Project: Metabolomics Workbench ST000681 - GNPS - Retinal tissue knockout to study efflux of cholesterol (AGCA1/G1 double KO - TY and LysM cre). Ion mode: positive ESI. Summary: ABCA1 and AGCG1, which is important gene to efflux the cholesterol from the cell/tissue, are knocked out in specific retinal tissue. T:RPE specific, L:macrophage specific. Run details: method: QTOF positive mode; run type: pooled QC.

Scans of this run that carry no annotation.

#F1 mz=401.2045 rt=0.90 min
[
    401.2093 | 430
    397.3171 | 101
    397.2812 | 41
    397.2598 | 36
    397.2014 | 410
    365.1362 | 999
    343.1534 | 59
    263.1243 | 81
    207.0967 | 27
    135.0803 | 28
    133.0643 | 44
    119.0857 | 37
    88.1115 | 30
    59.0625 | 757
]

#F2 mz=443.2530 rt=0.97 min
[
    443.2514 | 397
    426.3145 | 31
    407.3587 | 29
    389.3305 | 32
    343.2575 | 29
    343.2303 | 74
    343.1635 | 78
    343.1331 | 61
    321.2377 | 407
    302.1380 | 44
    299.2675 | 48
    299.2533 | 49
    163.0748 | 999
    59.0627 | 709
]

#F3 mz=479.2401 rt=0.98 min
[
    479.2409 | 999
    456.3371 | 30
    456.2693 | 336
    443.3369 | 52
    443.2536 | 232
    439.3398 | 46
    421.3339 | 57
    419.1831 | 75
    407.3582 | 28
    389.3352 | 28
    375.3275 | 40
    321.2417 | 145
    302.1467 | 28
    163.0752 | 82
]

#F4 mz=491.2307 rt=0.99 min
[
    491.2310 | 777
    484.3822 | 461
    484.3117 | 986
    479.3246 | 335
    479.2401 | 999
    467.3704 | 775
    449.3592 | 717
    432.2196 | 138
    431.3513 | 840
    413.3403 | 534
    403.3564 | 580
    389.3444 | 159
    327.2044 | 119
    59.0617 | 256
]

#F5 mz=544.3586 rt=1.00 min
[
    542.3239 | 999
    525.1823 | 42
    524.3142 | 71
    469.1190 | 29
    184.0721 | 200
    88.1126 | 28
]

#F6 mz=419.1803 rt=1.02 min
[
    419.1841 | 476
    318.3010 | 999
    300.2883 | 27
    283.2593 | 27
    256.2635 | 256
]

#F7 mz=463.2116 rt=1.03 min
[
    463.2090 | 156
    445.3250 | 30
    419.3102 | 37
    419.1830 | 999
    318.3006 | 592
    285.1054 | 22
    256.2636 | 109
    59.0631 | 44
]

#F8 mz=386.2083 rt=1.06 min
[
    386.2092 | 224
    371.1995 | 238
    369.1860 | 249
    313.1199 | 598
    274.2725 | 999
    256.2617 | 65
    219.1356 | 144
    215.1421 | 188
    201.1278 | 91
    173.1312 | 110
    159.0799 | 121
    145.0995 | 54
    133.0641 | 88
    119.0846 | 75
]

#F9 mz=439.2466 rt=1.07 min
[
    386.3178 | 164
    386.2114 | 424
    371.2029 | 310
    369.1894 | 265
    351.1007 | 88
    313.1206 | 999
    274.2737 | 900
    219.1400 | 195
    215.1416 | 383
    201.1287 | 97
    187.1088 | 100
    173.1322 | 145
    159.0789 | 152
    119.0842 | 246
]

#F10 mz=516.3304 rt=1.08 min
[
    501.3748 | 249
    501.2866 | 154
    501.2068 | 34
    499.2655 | 27
    494.3254 | 999
    476.3127 | 82
    457.2332 | 441
    419.1898 | 24
    415.2105 | 30
    311.2556 | 61
    184.0718 | 78
    146.9813 | 58
    104.1067 | 32
    59.0630 | 34
]

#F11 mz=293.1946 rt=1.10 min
[
    281.2415 | 29
    281.1926 | 25
    281.1619 | 65
    279.1595 | 77
    279.0937 | 39
    207.0933 | 33
    205.0851 | 57
    151.0280 | 221
    150.0255 | 212
    149.0221 | 999
    121.0282 | 22
]

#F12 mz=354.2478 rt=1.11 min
[
    354.2474 | 102
    337.2224 | 188
    335.2268 | 49
    335.1255 | 999
    330.1852 | 64
    313.2337 | 44
    313.1415 | 549
    301.1401 | 183
    205.0852 | 211
    149.0238 | 314
    117.0919 | 47
    88.1134 | 122
    87.0447 | 38
    59.0513 | 92
]

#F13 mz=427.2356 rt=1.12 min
[
    427.2390 | 552
    410.3017 | 92
    382.2455 | 289
    354.2856 | 133
    354.2493 | 152
    337.2234 | 259
    335.1267 | 999
    313.1416 | 280
    309.2250 | 117
    301.1417 | 173
    231.1566 | 84
    205.0858 | 135
    203.1272 | 116
    59.0620 | 623
]

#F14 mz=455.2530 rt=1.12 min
[
    455.2569 | 435
    427.3552 | 49
    427.2865 | 133
    427.2353 | 382
    382.2797 | 123
    382.2431 | 50
    337.2493 | 44
    337.2178 | 97
    335.2017 | 56
    335.1260 | 370
    313.1449 | 181
    301.1416 | 78
    205.0881 | 50
    59.0629 | 999
]

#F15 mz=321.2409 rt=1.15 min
[
    321.2397 | 808
    316.2843 | 77
    316.1859 | 104
    299.2588 | 999
    281.2469 | 243
    269.2108 | 66
    267.1713 | 122
    263.2368 | 211
    263.1954 | 45
    252.1981 | 104
    245.2279 | 153
    235.2425 | 44
    211.1076 | 98
    163.1464 | 70
]

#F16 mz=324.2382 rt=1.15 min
[
    321.2420 | 999
    316.2867 | 93
    316.1826 | 85
    307.2147 | 69
    299.2588 | 721
    289.1976 | 94
    281.2464 | 198
    267.1798 | 121
    263.2364 | 204
    245.2223 | 196
    211.1101 | 53
    115.0765 | 86
    101.0604 | 45
    87.0450 | 62
]

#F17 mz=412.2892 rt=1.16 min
[
    397.2000 | 999
    396.2595 | 38
    377.3103 | 21
    366.2604 | 26
    321.2397 | 38
    263.1272 | 244
    207.1017 | 250
    199.1146 | 41
    171.1162 | 31
    157.1007 | 25
    145.1008 | 27
    135.0801 | 132
    133.0641 | 97
    119.0848 | 29
]

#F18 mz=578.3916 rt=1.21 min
[
    578.3938 | 127
    566.3224 | 306
    520.3394 | 999
    507.2481 | 167
    502.3300 | 52
    482.3264 | 57
    184.0728 | 153
]

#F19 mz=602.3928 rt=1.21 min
[
    602.3892 | 161
    590.3205 | 389
    578.3959 | 42
    566.3209 | 54
    544.3377 | 999
    531.2449 | 205
    526.3258 | 47
    520.3390 | 489
    507.2438 | 34
    502.3280 | 31
    184.0721 | 189
]

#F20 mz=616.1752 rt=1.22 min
[
    616.1747 | 301
    602.3935 | 116
    602.3348 | 21
    590.3211 | 194
    578.4018 | 24
    566.3199 | 29
    557.1642 | 28
    544.3409 | 999
    531.2501 | 123
    526.3292 | 70
    520.3367 | 268
    502.3313 | 28
    184.0730 | 194
]

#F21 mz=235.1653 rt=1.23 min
[
    218.1214 | 25
    205.1234 | 120
    179.1066 | 398
    149.0252 | 999
    135.0822 | 78
    134.0687 | 39
    133.0629 | 78
    123.0467 | 75
    101.0619 | 101
    57.0815 | 38
    57.0708 | 231
]

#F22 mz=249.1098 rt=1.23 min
[
    249.1081 | 92
    235.1946 | 91
    235.1714 | 597
    231.1574 | 34
    205.1350 | 43
    179.1017 | 90
    151.0775 | 156
    149.0236 | 306
    143.0845 | 89
    133.1011 | 30
    133.0645 | 999
    128.0598 | 34
    105.0716 | 38
    59.0532 | 100
]

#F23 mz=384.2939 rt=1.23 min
[
    384.2961 | 233
    367.2715 | 481
    332.3315 | 999
    332.2071 | 146
    315.2507 | 117
    249.1798 | 91
    235.1676 | 271
    212.2385 | 69
    175.1320 | 116
    149.0654 | 135
    149.0219 | 85
    133.0634 | 120
    119.0869 | 70
    59.0512 | 201
]

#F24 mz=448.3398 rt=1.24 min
[
    448.3447 | 392
    431.1736 | 25
    425.3472 | 999
    399.2498 | 120
    384.3347 | 24
    367.2674 | 33
    332.3334 | 36
    299.1633 | 37
    291.1571 | 24
    133.0659 | 23
]

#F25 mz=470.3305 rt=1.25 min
[
    467.3834 | 93
    467.3100 | 53
    467.2197 | 52
    453.3550 | 37
    453.3069 | 84
    449.3586 | 36
    448.3435 | 619
    431.1801 | 55
    425.3467 | 999
    417.3385 | 57
    399.2531 | 104
    389.3380 | 35
    332.3321 | 54
    203.1272 | 36
]

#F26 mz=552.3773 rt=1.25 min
[
    552.3720 | 33
    526.2924 | 593
    508.2808 | 53
    494.3258 | 999
    476.3154 | 78
    467.2770 | 54
    425.3450 | 28
    385.2764 | 204
    184.0725 | 114
]

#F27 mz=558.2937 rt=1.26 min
[
    558.2943 | 831
    552.3776 | 20
    526.3477 | 165
    526.2950 | 343
    508.2914 | 38
    499.2219 | 116
    494.3238 | 999
    476.3203 | 80
    467.2704 | 51
    385.2736 | 129
    184.0737 | 101
    104.1077 | 26
]

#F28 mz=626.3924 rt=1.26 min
[
    626.3918 | 137
    568.3377 | 999
    558.4139 | 72
    558.2953 | 890
    552.3765 | 27
    550.3279 | 29
    526.3497 | 106
    526.2939 | 269
    499.2193 | 146
    494.3267 | 679
    476.3150 | 51
    467.2770 | 38
    385.2704 | 112
    184.0725 | 169
]

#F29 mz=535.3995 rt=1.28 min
[
    535.3928 | 125
    523.3485 | 999
    520.3398 | 568
    505.3389 | 53
    502.3282 | 234
    443.2542 | 44
    339.2569 | 25
    337.2765 | 40
    186.0755 | 90
    185.0762 | 60
    184.0726 | 498
]

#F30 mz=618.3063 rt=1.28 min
[
    618.3072 | 351
    568.3397 | 999
    558.2845 | 46
    550.3304 | 83
    523.3453 | 26
    509.2581 | 21
    184.0730 | 188
]

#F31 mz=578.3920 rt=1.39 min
[
    578.3937 | 122
    520.3399 | 999
    502.3294 | 64
    184.0731 | 129
]

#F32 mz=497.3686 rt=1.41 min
[
    479.3340 | 87
    431.1757 | 79
    400.3423 | 48
    185.0766 | 310
    184.0736 | 999
    124.9998 | 37
]

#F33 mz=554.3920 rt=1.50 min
[
    554.3943 | 126
    496.3401 | 999
    478.3304 | 75
    184.0732 | 185
    104.1076 | 21
]

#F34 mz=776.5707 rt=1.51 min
[
    776.5756 | 999
    759.5493 | 19
    591.3604 | 109
    554.3934 | 39
    496.3409 | 627
    478.3315 | 63
    184.0730 | 114
    177.1128 | 22
    133.0856 | 27
]

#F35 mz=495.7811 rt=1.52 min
[
    478.3297 | 358
    469.3896 | 80
    433.3687 | 53
    415.3575 | 56
    313.2746 | 52
    258.1089 | 24
    184.0734 | 999
    124.9999 | 56
    104.1080 | 177
    86.0976 | 34
]

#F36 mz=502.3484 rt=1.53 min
[
    502.3481 | 222
    496.3405 | 183
    485.3496 | 21
    478.3269 | 199
    443.2750 | 51
    419.2574 | 33
    313.2744 | 143
    258.1096 | 20
    184.0736 | 999
    124.9999 | 142
]

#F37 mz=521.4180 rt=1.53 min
[
    521.4185 | 202
    503.4070 | 70
    503.3289 | 40
    502.3480 | 999
    496.3398 | 246
    485.3535 | 80
    478.3309 | 236
    462.2508 | 55
    443.2726 | 319
    419.2550 | 47
    399.2475 | 57
    313.2737 | 165
    185.0771 | 42
    184.0732 | 835
]

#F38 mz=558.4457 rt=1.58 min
[
    558.4438 | 354
    541.4224 | 60
    523.4286 | 62
    512.4163 | 999
    505.4175 | 21
    498.3461 | 122
    495.3895 | 122
    373.2337 | 57
    372.2309 | 34
    327.2008 | 431
    283.1732 | 26
    177.1115 | 47
    133.0857 | 51
]

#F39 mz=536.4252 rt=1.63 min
[
    536.4198 | 56
    519.4020 | 122
    501.3937 | 134
    483.3889 | 30
    477.2245 | 42
    468.3881 | 999
    465.3756 | 27
    451.3629 | 220
    283.1745 | 516
    177.1122 | 42
    133.0863 | 22
]

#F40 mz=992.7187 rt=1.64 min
[
    989.5038 | 108
    600.4426 | 88
    599.4379 | 61
    497.3435 | 974
    496.3395 | 999
    479.3312 | 71
    478.3284 | 71
    184.0724 | 86
]

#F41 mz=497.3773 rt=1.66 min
[
    495.7627 | 59
    479.3324 | 646
    454.2913 | 22
    420.2583 | 35
    314.2771 | 86
    313.2746 | 33
    258.1097 | 30
    185.0758 | 393
    184.0728 | 999
    124.9997 | 70
    105.1106 | 81
    104.1075 | 200
    86.0975 | 40
]

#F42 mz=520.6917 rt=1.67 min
[
    497.3437 | 999
    479.3311 | 263
    461.2565 | 62
    314.2765 | 55
    185.0760 | 177
    184.0732 | 633
    124.9992 | 46
]

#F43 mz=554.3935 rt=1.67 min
[
    554.3935 | 126
    520.3298 | 33
    497.3432 | 34
    496.3393 | 999
    478.3292 | 63
    184.0729 | 130
]

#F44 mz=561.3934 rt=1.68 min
[
    554.3954 | 83
    496.3398 | 999
    478.3303 | 81
    184.0731 | 122
]

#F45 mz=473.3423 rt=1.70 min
[
    473.3440 | 999
    429.3190 | 716
    424.3619 | 75
    407.3374 | 44
    239.1492 | 45
    59.0617 | 47
]

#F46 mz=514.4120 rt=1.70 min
[
    497.4073 | 29
    473.3457 | 999
    473.2642 | 86
    429.3196 | 229
    424.3630 | 24
    329.2061 | 29
    328.2037 | 25
]

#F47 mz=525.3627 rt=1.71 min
[
    525.3655 | 750
    522.3561 | 782
    507.3538 | 43
    504.3427 | 342
    445.2697 | 36
    339.2901 | 91
    258.1122 | 25
    186.0773 | 55
    185.0762 | 51
    184.0733 | 999
    124.9991 | 80
]

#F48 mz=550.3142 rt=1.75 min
[
    550.3181 | 130
    544.3396 | 907
    533.2908 | 113
    485.2655 | 999
    441.2411 | 23
    339.2909 | 88
    237.1615 | 31
    146.9825 | 36
    119.0855 | 56
]

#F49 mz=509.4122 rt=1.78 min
[
    492.3838 | 164
    492.2942 | 493
    492.2379 | 576
    491.4149 | 247
    477.3457 | 251
    474.3570 | 267
    436.1744 | 999
    435.1861 | 263
    277.2168 | 457
    230.0039 | 259
    228.9994 | 651
    184.0747 | 377
    165.0329 | 214
    59.0627 | 470
]

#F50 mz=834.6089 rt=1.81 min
[
    834.6108 | 807
    790.5895 | 999
    773.5654 | 20
    635.3821 | 65
    591.3619 | 107
    133.0859 | 22
]

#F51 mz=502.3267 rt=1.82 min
[
    502.3248 | 472
    492.3447 | 999
    459.2474 | 25
    443.2534 | 155
    436.1751 | 20
    433.2722 | 66
    380.3353 | 28
    363.3110 | 57
    195.1214 | 33
    163.0155 | 25
]

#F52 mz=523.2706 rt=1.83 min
[
    521.6954 | 48
    505.3476 | 493
    502.3232 | 159
    492.3445 | 193
    446.2720 | 25
    443.2535 | 76
    340.2913 | 47
    185.0756 | 272
    184.0725 | 999
    124.9991 | 48
    105.1101 | 52
    104.1070 | 176
    86.0965 | 27
]

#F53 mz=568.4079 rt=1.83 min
[
    568.4104 | 132
    523.3589 | 663
    510.3545 | 999
    505.3498 | 76
    492.3454 | 53
    185.0751 | 32
    184.0721 | 306
]

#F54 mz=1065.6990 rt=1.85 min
[
    1065.6890 | 576
    746.5627 | 999
    658.5092 | 183
    547.3315 | 132
    544.3384 | 105
    459.2790 | 29
]

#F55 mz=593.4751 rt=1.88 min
[
    593.4763 | 141
    575.4703 | 105
    558.4630 | 41
    557.4600 | 65
    532.3397 | 999
    473.2665 | 824
    327.2893 | 87
    279.2322 | 21
    146.9816 | 26
]

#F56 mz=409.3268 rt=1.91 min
[
    409.3308 | 265
    391.3054 | 118
    391.2785 | 43
    391.1759 | 48
    379.2302 | 79
    377.2321 | 54
    351.2207 | 72
    337.2045 | 999
    319.1931 | 411
    298.2751 | 212
    279.1625 | 67
    167.0344 | 77
    151.0749 | 42
    149.0231 | 566
]

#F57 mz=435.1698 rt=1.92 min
[
    435.1721 | 559
    409.3267 | 443
    391.3015 | 187
    379.2572 | 85
    379.2217 | 96
    360.2211 | 143
    338.2039 | 105
    337.2062 | 999
    319.1981 | 417
    298.2744 | 190
    229.0033 | 343
    183.0408 | 222
    165.0291 | 144
    149.0230 | 299
]

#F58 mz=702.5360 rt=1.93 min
[
    702.5370 | 610
    685.5218 | 20
    510.3569 | 999
    503.3092 | 77
    492.3449 | 325
    433.2732 | 34
    327.2891 | 107
    258.1108 | 27
    184.0735 | 947
    177.1111 | 24
    133.0856 | 38
    125.0006 | 70
]

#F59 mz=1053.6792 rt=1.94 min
[
    1053.6907 | 999
    702.5363 | 924
    702.4312 | 24
    685.5264 | 22
    685.4963 | 37
    544.3364 | 66
    533.3412 | 71
    532.3384 | 129
    510.3552 | 356
    503.3054 | 103
    492.3448 | 103
    184.0728 | 69
]

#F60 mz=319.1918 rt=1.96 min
[
    319.1914 | 112
    303.2339 | 221
    303.1499 | 34
    303.1369 | 23
    301.1416 | 999
    285.2196 | 35
    257.1955 | 23
    201.1326 | 22
    149.0227 | 88
]
